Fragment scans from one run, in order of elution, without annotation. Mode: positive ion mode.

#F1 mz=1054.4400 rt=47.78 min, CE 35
449.454 32
455.454 29
598.399 42
667.473 28
695.563 45
708.336 45
725.713 29
754.552 31
792.497 33
830.874 43
894.582 51
938.670 27
940.593 97
941.996 37
1019.701 63
1035.641 34
1036.768 100
1037.775 67

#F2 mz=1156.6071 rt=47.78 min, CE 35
455.375 5
583.372 19
584.442 4
585.372 5
654.473 14
665.625 5
682.418 90
683.518 23
908.509 10
909.562 6
960.516 9
961.504 4
1007.561 100
1008.660 37
1057.591 10
1058.661 4
1138.564 9
1139.644 9

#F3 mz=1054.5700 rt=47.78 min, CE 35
628.623 29
871.493 46
876.573 34
881.340 51
899.119 76
907.911 38
925.911 31
926.844 53
941.948 33
966.620 26
993.534 66
1014.920 25
1018.687 28
1026.569 25
1035.212 85
1036.151 63
1037.547 64
1039.147 100

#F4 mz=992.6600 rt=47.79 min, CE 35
367.315 26
535.575 8
658.318 7
674.654 7
682.776 9
691.672 32
719.623 17
759.642 16
779.592 18
827.134 21
855.825 10
903.844 10
911.610 9
923.721 17
943.935 21
964.496 100
974.833 7
975.564 25

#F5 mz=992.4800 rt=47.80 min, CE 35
283.873 16
490.373 14
535.782 24
563.370 15
609.420 18
637.293 25
660.312 52
677.706 23
683.697 20
702.498 22
818.678 69
846.425 48
856.552 39
899.357 76
949.032 30
965.421 14
974.647 33
975.745 100

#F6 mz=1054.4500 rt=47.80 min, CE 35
322.310 20
405.444 30
459.287 33
576.170 25
643.502 19
669.242 21
706.295 20
727.587 29
784.745 20
793.850 32
892.765 31
922.839 20
932.854 24
940.585 31
1035.805 43
1036.584 83
1037.480 100
1042.066 42

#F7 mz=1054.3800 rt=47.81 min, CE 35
591.201 37
687.740 34
712.374 30
793.500 34
800.292 37
809.799 31
822.434 29
844.714 46
863.557 50
874.795 34
893.764 49
939.900 57
940.781 58
1009.891 78
1018.678 46
1035.753 82
1036.844 100
1037.712 41

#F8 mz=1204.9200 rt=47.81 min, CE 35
533.321 36
668.088 18
708.336 19
742.485 17
759.552 40
772.491 19
777.963 19
785.204 28
877.917 48
953.596 76
954.639 57
989.567 22
1000.784 28
1067.704 36
1102.772 29
1123.793 100
1176.897 18
1186.662 46

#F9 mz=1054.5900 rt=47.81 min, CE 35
563.265 23
594.124 15
636.872 28
709.682 20
777.565 100
792.172 31
821.549 19
844.684 33
864.006 54
868.770 38
888.716 15
922.433 19
938.710 20
940.753 61
951.827 56
1014.713 40
1036.673 34
1037.776 94

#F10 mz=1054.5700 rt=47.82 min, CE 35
660.384 12
667.541 13
680.464 8
759.405 18
810.471 15
844.576 12
865.845 8
874.463 9
887.408 26
894.269 11
922.888 8
939.451 16
940.675 12
998.184 16
1009.239 9
1035.700 22
1036.650 100
1037.702 25

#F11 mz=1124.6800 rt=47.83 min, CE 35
365.814 7
512.411 21
671.550 13
700.073 30
852.100 10
924.681 11
969.691 14
996.637 21
1011.927 12
1077.646 15
1078.438 17
1089.806 100
1106.359 56
1107.710 4

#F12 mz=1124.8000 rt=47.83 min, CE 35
516.819 19
633.555 22
733.145 21
778.088 24
868.602 30
889.575 17
907.759 23
993.758 21
998.611 18
1016.176 19
1035.282 31
1063.039 60
1066.940 34
1094.664 88
1096.082 80
1099.962 100
1104.323 66
1107.030 99

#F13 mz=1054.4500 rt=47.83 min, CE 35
356.315 30
451.904 25
454.321 22
583.416 22
666.473 22
685.542 28
741.719 22
793.573 26
794.379 35
810.664 30
861.281 31
894.902 23
906.587 40
940.605 50
1016.639 25
1019.161 41
1036.821 100
1037.478 84

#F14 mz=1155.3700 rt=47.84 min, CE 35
611.208 22
612.615 12
743.480 16
793.439 11
901.787 15
907.531 13
927.528 25
946.122 14
1008.882 13
1009.704 25
1020.925 12
1037.605 18
1042.503 9
1055.700 100
1126.385 31
1136.790 52
1137.858 63
1138.814 17

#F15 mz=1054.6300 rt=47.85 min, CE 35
439.399 26
533.666 26
638.058 46
667.715 44
677.636 43
695.520 52
860.932 60
864.236 23
898.693 24
929.627 24
933.023 40
976.023 35
988.620 26
1002.589 24
1024.807 74
1035.797 36
1036.760 100
1037.784 58

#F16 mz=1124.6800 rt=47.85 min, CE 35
377.129 24
489.342 44
548.882 22
734.164 23
868.251 69
869.294 36
871.564 47
900.511 22
985.512 50
999.882 23
1065.850 24
1072.814 29
1080.544 23
1094.784 33
1100.753 100
1103.720 90
1104.779 22
1106.198 23

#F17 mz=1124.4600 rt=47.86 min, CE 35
555.333 35
671.384 31
734.693 36
766.822 30
782.710 23
808.195 39
841.889 28
894.612 31
898.218 25
976.577 80
988.709 25
994.591 78
995.623 35
1033.115 67
1096.591 32
1105.686 77
1106.483 100
1115.872 23

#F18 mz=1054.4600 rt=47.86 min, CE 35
565.668 21
597.830 14
683.659 36
695.651 51
726.488 23
796.891 14
800.646 22
811.543 20
872.597 22
888.664 16
889.502 14
906.955 22
940.620 55
971.593 15
1018.703 38
1023.677 19
1035.589 44
1036.704 100

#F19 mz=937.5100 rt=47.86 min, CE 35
424.359 23
546.531 16
668.134 33
754.624 23
787.669 16
792.645 17
854.926 25
868.389 100
871.567 19
886.820 70
893.639 36
902.181 31
904.756 27
911.200 23
912.957 18
918.219 50
921.147 29
922.589 16

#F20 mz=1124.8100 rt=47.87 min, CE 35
531.398 70
612.248 50
667.603 40
675.002 47
721.222 25
842.614 57
872.503 79
899.696 88
967.849 43
979.892 100
1017.415 69

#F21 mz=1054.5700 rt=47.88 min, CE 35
609.648 24
681.145 20
696.670 20
730.523 25
741.722 39
773.538 30
776.426 22
783.742 28
811.016 46
853.506 16
861.064 19
983.168 15
992.267 36
997.752 29
1019.584 19
1035.670 45
1036.819 100
1037.757 31

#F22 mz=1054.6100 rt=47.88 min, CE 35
462.280 26
476.235 23
643.492 22
682.826 54
696.685 36
760.744 30
784.584 23
801.295 34
815.330 42
820.692 25
895.984 67
905.317 55
969.708 31
1009.713 22
1018.713 49
1026.042 63
1036.606 54
1037.601 100

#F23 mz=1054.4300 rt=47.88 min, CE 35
411.240 32
667.489 15
692.517 16
694.910 17
860.779 26
870.478 16
888.318 25
940.578 100
941.676 15
944.294 42
955.638 19
968.499 28
970.783 23
992.297 45
1026.462 14
1036.010 45
1036.805 23
1037.654 64

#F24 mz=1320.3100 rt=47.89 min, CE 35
731.117 43
867.841 40
898.750 39
1023.467 79
1088.683 36
1089.493 53
1095.359 55
1098.157 35
1206.820 29
1226.112 76
1241.625 83
1258.834 36
1261.384 65
1269.958 24
1274.642 100
1278.994 50
1290.274 71
1301.957 27

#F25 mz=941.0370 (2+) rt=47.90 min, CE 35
730.435 14
731.239 19
787.425 9
826.232 49
868.794 7
874.152 10
882.769 100
898.682 10
1094.814 15
1139.690 11
1151.750 36
1152.808 17
1264.778 12
1265.915 7
1440.810 25
1441.828 17
1460.942 16
1461.951 9

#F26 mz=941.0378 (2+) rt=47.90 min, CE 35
730.382 19
731.040 20
787.361 10
826.022 63
868.792 7
873.513 7
874.153 8
882.604 100
898.733 15
923.652 9
983.472 12
1094.771 24
1139.815 14
1151.733 48
1264.794 16
1440.956 41
1460.889 24
1868.020 22

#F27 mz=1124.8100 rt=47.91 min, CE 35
389.011 25
536.429 25
712.275 23
844.703 20
868.062 26
871.530 25
896.288 25
908.252 39
989.303 31
1011.101 43
1012.450 32
1025.594 47
1082.127 100
1084.834 89
1086.284 47
1096.762 38
1102.361 71
1107.209 48

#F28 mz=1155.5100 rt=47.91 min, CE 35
667.524 19
695.429 22
697.582 21
769.503 17
887.587 19
1020.746 22
1054.419 32
1055.324 23
1056.013 51
1056.758 19
1094.696 30
1111.514 100
1120.723 21
1125.052 24
1126.188 43
1136.459 46
1137.385 49
1138.930 20

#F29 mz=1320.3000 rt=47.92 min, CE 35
474.342 5
593.539 12
805.523 41
833.558 20
967.408 8
1094.825 5
1152.128 58
1181.822 11
1201.431 86
1256.129 55
1289.018 83
1292.993 18
1296.447 100
1301.808 64

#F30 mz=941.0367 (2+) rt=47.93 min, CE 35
730.433 14
731.306 19
787.571 8
795.684 8
826.218 54
873.974 9
882.784 100
898.660 11
1094.720 16
1139.672 8
1151.743 29
1152.875 15
1264.805 11
1440.791 23
1441.836 14
1460.923 18
1462.026 11
1872.344 8

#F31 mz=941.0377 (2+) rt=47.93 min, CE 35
730.416 17
731.051 13
742.439 7
787.406 8
795.492 7
812.012 7
825.972 47
868.547 6
873.908 10
882.593 100
898.644 16
983.431 8
1094.745 15
1139.730 10
1151.740 45
1264.824 17
1440.792 34
1460.994 21

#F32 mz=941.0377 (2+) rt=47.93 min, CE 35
730.340 22
731.310 31
795.736 12
826.257 86
827.130 18
882.554 72
883.250 100
898.672 18
983.519 15
1094.812 26
1139.698 19
1151.760 42
1152.778 33
1264.825 14
1440.818 40
1441.869 23
1460.978 23
1462.044 19

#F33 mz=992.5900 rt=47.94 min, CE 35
393.294 22
408.403 12
489.367 27
677.565 18
694.612 12
702.429 16
739.489 13
811.720 17
842.576 24
846.353 21
863.358 35
865.832 19
868.838 15
871.436 23
874.150 23
936.236 48
975.774 61
978.976 100

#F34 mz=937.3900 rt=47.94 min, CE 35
697.707 30
752.349 37
765.507 31
842.169 35
857.161 31
864.434 27
869.050 38
871.460 25
872.316 28
874.054 45
877.071 24
889.175 22
892.687 22
905.568 64
910.471 41
913.307 100
917.476 31
918.645 39

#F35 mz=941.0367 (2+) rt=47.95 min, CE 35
730.727 24
731.509 8
787.434 10
826.225 59
873.983 9
882.810 100
898.706 12
983.570 10
1094.749 14
1095.776 7
1139.630 7
1151.786 34
1152.819 16
1264.741 8
1440.864 28
1441.859 14
1460.978 11
1461.934 9

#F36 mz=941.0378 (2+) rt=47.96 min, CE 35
421.285 8
730.408 16
731.162 14
787.388 11
795.510 9
825.998 63
868.530 8
874.087 11
882.490 100
883.132 11
898.609 15
983.562 12
1094.735 25
1139.627 12
1151.715 51
1264.849 18
1440.962 40
1460.969 33

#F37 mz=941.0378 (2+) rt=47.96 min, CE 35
730.596 17
731.706 19
826.411 65
827.174 16
874.303 17
882.612 41
883.242 100
1094.738 12
1095.803 12
1139.891 13
1151.703 23
1152.777 35
1265.835 12
1440.822 17
1441.887 24
1442.945 11
1460.980 11
1462.049 15

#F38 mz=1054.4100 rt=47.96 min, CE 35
596.498 34
601.542 33
728.380 41
742.837 32
791.441 30
806.189 54
809.943 40
810.907 100
827.583 66
834.096 32
872.400 52
888.785 32
934.642 39
940.943 81
1010.731 65
1019.571 39
1026.552 31
1036.727 69

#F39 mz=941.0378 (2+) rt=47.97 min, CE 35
731.414 31
732.237 13
796.098 14
826.714 84
869.296 14
874.381 16
883.030 100
883.714 89
1094.856 14
1095.797 13
1151.771 24
1152.788 43
1153.790 20
1265.907 14
1441.852 38
1442.915 20
1461.968 27
1462.995 13

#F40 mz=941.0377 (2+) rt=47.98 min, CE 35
730.518 11
731.474 16
787.268 10
825.969 20
826.700 56
869.272 9
874.203 9
882.958 100
883.715 14
898.710 9
1094.853 11
1095.768 12
1151.744 21
1152.735 24
1440.890 18
1441.804 22
1442.922 9
1461.997 16

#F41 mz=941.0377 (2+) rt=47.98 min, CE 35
730.360 16
731.748 41
796.209 14
818.133 17
826.856 84
827.560 15
883.242 100
883.924 85
924.202 15
1140.582 15
1151.763 24
1152.769 38
1153.796 21
1441.505 15
1442.390 28
1443.046 19
1461.936 20
1462.993 25

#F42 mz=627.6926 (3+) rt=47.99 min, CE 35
441.346 3
513.407 2
514.448 2
551.034 8
570.518 2
576.497 1
579.471 2
588.789 86
589.767 4
590.826 2
592.191 2
721.074 17
730.346 2
826.133 100
882.505 70
883.115 26
1796.157 2
1839.265 4

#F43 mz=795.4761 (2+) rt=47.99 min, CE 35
441.413 11
566.478 8
614.868 14
657.367 12
671.345 49
674.396 10
680.509 20
727.938 36
736.979 56
742.461 11
830.699 21
898.762 19
921.744 8
1094.787 30
1131.665 100
1149.811 27
1151.760 28
1341.831 62

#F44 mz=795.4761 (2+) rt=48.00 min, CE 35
441.281 14
566.406 18
615.028 32
671.517 63
680.455 23
727.862 34
728.501 13
737.161 84
742.430 18
830.574 23
898.763 19
1094.752 34
1131.679 100
1132.662 41
1149.800 20
1151.803 22
1341.805 63
1342.799 27

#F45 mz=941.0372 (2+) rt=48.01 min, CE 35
730.416 12
731.431 30
795.961 12
826.548 50
827.224 42
869.292 13
874.784 16
883.021 100
883.698 72
1095.764 14
1151.764 22
1152.782 36
1153.762 14
1265.920 12
1441.882 34
1442.826 14
1461.917 21
1462.985 11

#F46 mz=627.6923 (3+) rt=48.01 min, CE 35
231.097 1
441.471 2
513.356 2
514.498 1
548.173 1
551.034 10
570.534 2
579.566 3
588.841 90
590.380 2
591.095 1
721.023 14
769.646 3
826.184 100
827.273 1
882.715 100
883.756 3
1867.492 1

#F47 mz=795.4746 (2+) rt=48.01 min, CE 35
441.272 16
615.009 20
633.068 15
671.549 54
674.355 14
680.626 25
728.098 45
737.225 70
742.360 19
830.488 23
898.657 19
1094.722 20
1131.715 100
1132.692 43
1149.765 19
1151.804 23
1341.787 51
1342.846 34

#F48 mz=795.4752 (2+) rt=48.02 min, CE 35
441.405 11
478.282 13
614.959 21
632.865 12
671.326 35
674.200 11
680.460 21
727.911 33
736.977 65
742.432 11
830.620 19
898.718 20
1094.741 19
1131.677 100
1149.700 16
1151.859 24
1264.911 7
1341.828 45

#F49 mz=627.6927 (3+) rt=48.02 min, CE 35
441.292 3
513.409 4
550.954 9
570.369 1
579.284 3
588.646 79
589.347 3
590.317 2
721.008 14
730.584 2
769.527 2
817.261 2
825.976 100
826.725 5
882.542 90
883.613 2
1230.954 2
1866.423 9

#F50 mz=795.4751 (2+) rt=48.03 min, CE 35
614.903 20
633.126 17
671.528 65
680.666 27
728.034 49
737.193 76
742.450 18
830.609 25
898.684 20
1094.743 24
1095.822 16
1131.686 100
1132.712 46
1149.690 19
1151.795 41
1152.893 17
1341.815 54
1342.844 36

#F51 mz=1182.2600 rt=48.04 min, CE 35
385.947 11
598.472 45
628.108 20
728.567 12
746.643 10
747.545 14
761.761 69
770.444 12
930.777 22
1034.646 17
1083.657 11
1084.862 24
1099.430 31
1107.348 64
1126.922 14
1136.583 19
1146.510 78
1153.529 100

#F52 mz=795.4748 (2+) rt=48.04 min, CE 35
478.293 11
518.022 15
566.351 15
614.919 21
633.051 10
671.370 43
674.310 14
680.419 13
727.978 22
737.023 55
742.466 13
830.751 23
898.759 16
1094.870 27
1131.760 100
1149.728 20
1151.890 24
1341.840 72

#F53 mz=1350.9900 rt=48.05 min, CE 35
898.681 9
944.165 11
1013.956 20
1014.732 6
1151.712 20
1152.783 6
1237.815 17
1238.474 16
1289.099 6
1290.686 6
1295.049 11
1310.691 44
1315.261 7
1317.674 26
1327.331 6
1329.274 13
1332.063 100
1333.784 10

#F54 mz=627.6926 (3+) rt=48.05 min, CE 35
231.006 2
441.393 3
513.577 2
542.024 2
551.078 12
570.541 2
576.419 2
588.849 96
589.893 2
721.112 18
730.623 2
742.527 2
826.166 100
827.971 2
882.506 69
883.206 33
1869.084 2
1878.174 2

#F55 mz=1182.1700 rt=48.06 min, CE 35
598.101 15
633.686 46
649.542 15
668.473 14
898.740 19
922.793 20
951.076 15
1024.539 15
1035.984 26
1098.708 22
1109.715 19
1131.565 25
1137.660 22
1139.825 16
1141.999 80
1149.162 89
1151.792 26
1152.714 100

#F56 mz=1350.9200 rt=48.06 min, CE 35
1014.390 9
1094.689 9
1151.577 6
1189.212 10
1237.742 9
1238.638 21
1264.757 6
1266.821 6
1289.097 7
1295.457 6
1307.574 6
1310.508 25
1314.861 7
1317.650 28
1329.143 7
1332.035 100
1333.235 11
1333.927 17

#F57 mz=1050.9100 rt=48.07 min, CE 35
393.819 34
429.210 30
513.393 34
529.382 43
545.316 50
554.486 76
570.758 30
580.441 16
584.765 23
628.176 19
691.237 42
777.520 25
836.681 67
904.981 35
914.470 77
945.719 41
987.209 100
1032.692 97

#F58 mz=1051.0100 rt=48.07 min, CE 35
632.988 22
736.256 34
742.625 20
787.244 18
853.596 26
867.679 29
876.846 21
888.214 38
892.356 34
1006.975 25
1020.132 56
1020.951 40
1022.768 91
1024.998 100
1034.247 27
1035.634 35
1036.770 30
1038.078 42

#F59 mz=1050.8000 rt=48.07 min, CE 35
626.397 23
790.476 25
840.547 29
853.669 23
854.864 24
895.501 36
906.350 21
936.592 55
941.677 20
957.218 61
964.483 47
978.518 16
981.781 23
1014.554 20
1022.665 100
1024.312 27
1027.073 26
1032.532 35

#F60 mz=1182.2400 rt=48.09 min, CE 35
592.411 47
653.305 14
665.848 16
711.923 9
956.290 6
968.900 37
1081.059 100
1136.529 10

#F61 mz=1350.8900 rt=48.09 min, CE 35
1014.137 20
1094.832 9
1151.889 15
1152.869 5
1238.075 24
1262.049 6
1264.934 6
1266.071 6
1266.802 8
1287.626 7
1289.292 6
1295.203 4
1310.590 24
1317.119 8
1317.756 15
1329.495 5
1332.071 100
1333.886 10

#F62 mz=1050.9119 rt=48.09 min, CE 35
1855.248 15
1860.560 100
1889.768 10
1919.885 9
1922.659 41
1923.886 42
1931.508 26
1941.486 22
1950.061 30
1950.957 11
1954.590 11
1961.336 10
1968.402 10
1972.925 27
1976.235 29
1982.957 22
1983.801 54
1993.835 10

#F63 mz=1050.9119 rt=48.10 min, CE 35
855.911 40
883.638 33
885.484 45
920.683 34
1023.689 42
1033.652 46
1035.704 100

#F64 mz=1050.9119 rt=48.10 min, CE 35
921.342 100
981.777 79

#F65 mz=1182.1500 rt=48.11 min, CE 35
839.681 29
891.227 20
996.886 25
1089.862 21
1094.424 24
1098.854 31
1102.219 60
1125.557 58
1127.914 95
1129.961 67
1134.529 21
1140.429 100
1152.116 39
1155.712 28
1162.986 21
1163.809 21
1166.084 57
1168.218 54

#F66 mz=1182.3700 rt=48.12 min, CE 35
512.617 44
614.891 30
744.701 14
822.583 76
843.377 15
919.506 16
922.811 27
940.044 47
1021.080 30
1068.736 30
1089.227 100
1096.105 73
1151.817 14
1152.872 41

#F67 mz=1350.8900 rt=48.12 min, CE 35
1014.162 19
1094.877 8
1151.893 11
1189.177 12
1234.578 7
1238.092 15
1259.083 6
1264.749 9
1266.585 10
1287.600 24
1288.968 20
1306.256 8
1310.555 18
1317.423 27
1329.082 8
1331.951 100
1333.375 15
1334.225 8

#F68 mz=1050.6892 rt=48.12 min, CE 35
986.782 100

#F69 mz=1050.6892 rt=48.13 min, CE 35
854.870 94
984.809 100

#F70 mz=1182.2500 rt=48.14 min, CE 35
467.246 14
829.765 6
852.991 7
882.418 7
1027.209 16
1053.422 12
1071.974 4
1149.991 44
1153.129 100
1154.730 15
1164.343 24
1165.666 9

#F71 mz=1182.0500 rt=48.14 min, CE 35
441.369 15
732.559 22
749.448 16
858.360 12
897.774 16
945.417 20
1011.115 22
1074.933 19
1078.665 18
1094.976 12
1100.236 16
1132.561 11
1140.327 100
1141.389 29
1142.896 65
1143.615 9
1152.373 14
1156.954 34

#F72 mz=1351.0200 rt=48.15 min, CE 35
1013.893 6
1014.575 7
1094.792 12
1151.689 13
1180.228 5
1189.258 5
1238.302 28
1264.948 9
1287.876 8
1295.198 12
1308.014 5
1310.260 10
1310.878 9
1317.652 61
1318.375 5
1329.100 13
1332.095 100
1334.082 8

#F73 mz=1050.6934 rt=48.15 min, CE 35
1023.131 32
1025.125 45
1035.559 100

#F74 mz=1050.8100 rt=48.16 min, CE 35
328.208 60
351.194 84
479.283 39
531.212 43
559.923 52
615.923 44
725.436 38
798.348 66
800.341 46
862.571 46
919.599 71
921.218 88
936.932 66
996.179 72
1006.733 61
1012.366 73
1022.799 79
1033.547 100

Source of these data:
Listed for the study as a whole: food metagenome, blank sample
MS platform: LTQ-FT (Thermo Fisher Scientific)
Sample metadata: organism: food metagenome; food: Cheeses (processed)
Study: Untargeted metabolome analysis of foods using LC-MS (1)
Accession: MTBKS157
